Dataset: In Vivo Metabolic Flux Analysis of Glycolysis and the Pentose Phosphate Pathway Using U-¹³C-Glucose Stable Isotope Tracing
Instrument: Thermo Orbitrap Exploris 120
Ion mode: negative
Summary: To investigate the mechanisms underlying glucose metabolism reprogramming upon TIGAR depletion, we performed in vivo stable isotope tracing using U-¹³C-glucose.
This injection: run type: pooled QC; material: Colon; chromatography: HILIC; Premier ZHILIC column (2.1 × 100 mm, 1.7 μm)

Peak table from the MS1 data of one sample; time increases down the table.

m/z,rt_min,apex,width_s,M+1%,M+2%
85.004,1.29,6.2e5,9,-,-
112.986,1.29,4.8e5,5,-,-
82.030,1.29,4.3e5,3,-,-
791.140,1.29,3.7e5,2,35,-
182.046,1.29,2.8e5,4,-,-
360.001,1.29,2.4e5,3,-,-
132.030,1.29,2.2e5,4,-,-
497.214,1.29,2.0e5,4,-,-
177.034,1.29,9.4e5,3,10,7
126.905,1.29,7.2e5,1,-,-
244.060,1.29,5.8e5,3,10,-
203.087,1.29,3.9e5,5,-,-
80.917,1.29,3.2e5,9,-,-
322.988,1.29,2.7e5,5,-,-
401.051,1.30,2.2e5,3,-,-
495.117,1.30,2.0e5,5,27,-
80.965,1.30,5.4e5,3,-,-
195.016,1.30,4.4e5,6,18,-
196.009,1.30,3.8e5,6,-,-
168.989,1.30,3.6e5,18,-,-
181.995,1.30,3.6e5,3,-,-
683.108,1.30,2.6e5,2,25,-
401.083,1.31,1.4e6,2,16,-
417.057,1.31,1.1e6,2,16,8
78.919,1.31,2.9e5,7,-,-
483.086,1.31,2.6e5,2,-,-
202.079,1.31,6.6e5,6,17,-
435.020,1.31,4.3e5,2,-,-
499.060,1.31,2.7e5,2,14,-
342.987,1.31,9.9e5,2,7,4
192.067,1.31,3.0e5,4,-,-
379.101,1.32,1.0e6,2,18,-
92.025,1.33,1.1e6,4,6,-
232.999,1.33,5.5e5,4,-,-
328.985,1.33,3.0e5,3,-,-
136.028,1.33,5.5e5,3,6,-
220.009,1.34,1.3e6,2,6,-
369.038,1.34,4.6e5,3,-,-
327.987,1.34,4.2e5,3,11,-
235.983,1.34,2.9e5,2,-,-
234.957,1.34,1.9e6,3,4,2
112.052,1.34,8.2e5,3,-,-
326.990,1.34,6.7e5,3,14,7
146.966,1.34,5.5e5,3,-,-
235.957,1.34,2.3e5,3,-,-
309.026,1.35,1.4e6,4,-,-
192.990,1.35,3.6e5,3,-,-
121.030,1.35,3.4e5,4,-,-
364.945,1.35,2.5e5,3,-,-
194.906,1.35,2.6e5,9,-,-
250.972,1.36,5.8e5,4,-,-
251.970,1.36,3.0e5,4,-,-
252.968,1.36,2.0e5,5,-,-
128.035,1.36,2.6e5,2,-,-
251.079,1.36,2.8e5,3,12,-
116.929,1.37,1.9e6,5,-,-
217.034,1.37,2.3e5,3,-,-
89.024,1.37,2.3e5,38,-,-
112.041,1.37,9.5e5,2,7,-
238.049,1.37,6.5e5,2,11,29
85.004,1.37,5.7e5,2,-,-
154.948,1.38,1.2e6,3,-,-
172.958,1.38,8.9e5,3,-,-
196.994,1.38,4.0e5,3,-,-
178.984,1.38,2.2e5,3,-,-
232.925,1.38,3.5e5,3,-,-
141.017,1.39,6.5e5,4,5,-
288.899,1.39,2.2e5,8,-,-
209.046,1.39,2.0e5,3,-,-
110.976,1.39,1.9e6,1,-,-
217.003,1.42,1.9e6,4,-,-
245.078,1.42,2.5e5,3,-,-
146.966,1.42,6.7e5,2,-,-
131.071,1.43,6.0e5,4,7,-
99.009,1.46,4.0e5,2,-,-
117.056,1.47,4.3e5,4,6,-
129.019,1.47,3.3e5,2,-,-
116.929,1.47,9.3e5,5,-,-
141.017,1.47,5.6e5,2,-,-
154.947,1.47,4.2e5,3,-,-
85.004,1.48,7.5e5,7,-,-
141.017,1.49,5.2e5,4,-,-
142.999,1.50,1.1e6,2,-,-
129.019,1.50,5.4e5,3,7,-
112.988,1.50,2.9e5,3,5,-
173.009,1.50,1.3e6,4,7,1
226.996,1.50,1.2e6,3,7,32
99.009,1.50,8.3e5,2,5,-
290.945,1.50,7.1e5,4,3,4
111.009,1.50,3.5e5,3,6,-
71.014,1.50,2.6e5,4,-,-
191.020,1.50,2.5e5,3,-,-
153.067,1.50,2.5e5,2,8,-
208.986,1.50,2.0e5,3,6,35
334.978,1.52,1.5e6,2,8,42
217.878,1.52,4.9e5,2,-,-
85.004,1.52,4.2e5,2,-,-
335.976,1.52,3.6e5,2,-,-
216.880,1.53,4.4e5,3,-,-
266.915,1.53,2.1e5,2,-,-
240.925,1.53,2.6e5,3,-,-
146.966,1.54,1.9e6,3,-,-
197.906,1.54,1.6e6,2,2,42
249.892,1.54,8.3e5,2,-,-
106.918,1.54,8.1e5,2,-,-
247.898,1.54,4.7e5,2,-,-
231.944,1.54,2.9e5,2,-,-
240.902,1.54,2.0e5,2,-,-
202.079,1.54,6.7e5,2,12,-
203.087,1.54,4.2e5,2,-,-
173.882,1.54,2.6e5,3,-,-
171.885,1.55,6.8e5,3,-,-
222.952,1.55,5.2e5,4,-,-
219.978,1.55,3.5e5,9,-,-
168.989,1.55,2.7e5,3,-,-
99.009,1.55,6.0e5,1,-,-
85.004,1.55,3.8e5,1,-,-
254.015,1.56,1.5e6,10,7,-
236.005,1.56,8.1e5,10,7,-
85.004,1.57,4.6e5,1,-,-
154.947,1.57,2.8e5,2,-,-
85.029,1.57,2.2e5,2,-,-
173.009,1.58,1.3e6,2,7,-
226.996,1.58,1.3e6,2,8,35
142.999,1.58,1.1e6,2,-,-
99.009,1.58,1.1e6,2,-,-
116.929,1.58,7.7e5,2,-,-
129.019,1.58,6.7e5,5,6,-
290.945,1.58,6.3e5,9,5,4
111.009,1.58,3.7e5,9,7,-
71.014,1.58,3.5e5,2,6,-
112.988,1.58,3.2e5,9,7,-
87.009,1.58,2.0e5,3,-,-
100.004,1.59,3.6e5,1,-,-
191.020,1.59,2.5e5,11,8,-
85.029,1.59,2.1e5,9,-,-
173.009,1.59,1.2e6,2,8,-
89.024,1.59,3.8e5,11,4,-
72.993,1.60,1.1e6,4,3,-
85.004,1.61,5.0e5,3,-,-
100.004,1.61,4.8e5,2,5,-
173.009,1.64,1.2e6,2,-,-
129.019,1.64,5.1e5,2,-,-
142.999,1.64,1.1e6,7,-,-
226.012,1.64,2.0e5,8,8,31
154.947,1.64,4.0e5,8,-,-
87.045,1.65,4.2e5,3,-,-
236.971,1.65,4.2e5,77,-,-
208.986,1.65,2.4e5,8,8,34
201.026,1.65,2.1e5,29,8,18
176.039,1.65,2.0e5,1,8,-
141.017,1.67,5.8e5,9,-,-
129.019,1.67,4.0e5,1,-,-
176.039,1.67,2.7e5,2,6,5
234.976,1.68,1.1e6,28,-,-
172.958,1.68,3.1e5,9,-,-
180.034,1.68,6.0e5,2,6,4
136.007,1.69,1.8e6,1,-,-
116.929,1.69,7.6e5,3,-,-
85.004,1.70,4.9e5,4,-,-
243.899,1.70,3.0e5,3,-,-
80.965,1.71,1.0e6,1,-,-
247.996,1.71,1.4e6,3,5,6
291.889,1.71,4.3e5,2,-,-
321.008,1.71,3.2e5,3,-,-
293.886,1.71,3.0e5,2,-,-
445.959,1.72,1.8e6,2,4,43
349.026,1.72,1.8e6,2,9,9
546.989,1.72,1.3e6,2,29,48
419.938,1.72,1.3e6,2,-,-
418.940,1.72,1.2e6,2,-,-
420.936,1.72,8.8e5,2,-,-
365.000,1.72,6.5e5,2,10,11
421.935,1.72,5.4e5,2,-,-
422.932,1.72,2.6e5,2,-,-
446.956,1.72,2.4e5,2,-,-
79.957,1.72,2.3e5,2,-,-
80.965,1.72,1.1e6,1,-,-
134.895,1.72,3.5e5,3,-,-
152.029,1.73,3.0e5,1,-,-
99.009,1.73,4.1e5,3,-,-
337.034,1.74,4.4e5,2,11,-
116.929,1.75,8.9e5,3,-,-
103.004,1.75,2.5e5,2,-,-
188.982,1.75,2.0e5,2,-,-
168.989,1.76,2.4e5,12,-,-
250.951,1.76,1.5e6,4,5,4
117.056,1.76,4.1e5,1,10,-
71.014,1.76,4.0e5,2,-,-
150.018,1.76,2.3e5,3,-,-
326.988,1.76,2.2e5,3,-,-
236.004,1.77,1.2e6,3,7,-
341.015,1.77,8.3e5,2,13,8
152.023,1.77,6.6e5,3,7,-
141.017,1.77,4.5e5,3,-,-
309.015,1.77,3.7e5,3,11,-
419.000,1.77,2.4e5,2,-,-
401.028,1.77,2.3e5,2,17,-
116.929,1.77,9.1e5,3,-,-
85.004,1.78,5.3e5,4,-,-
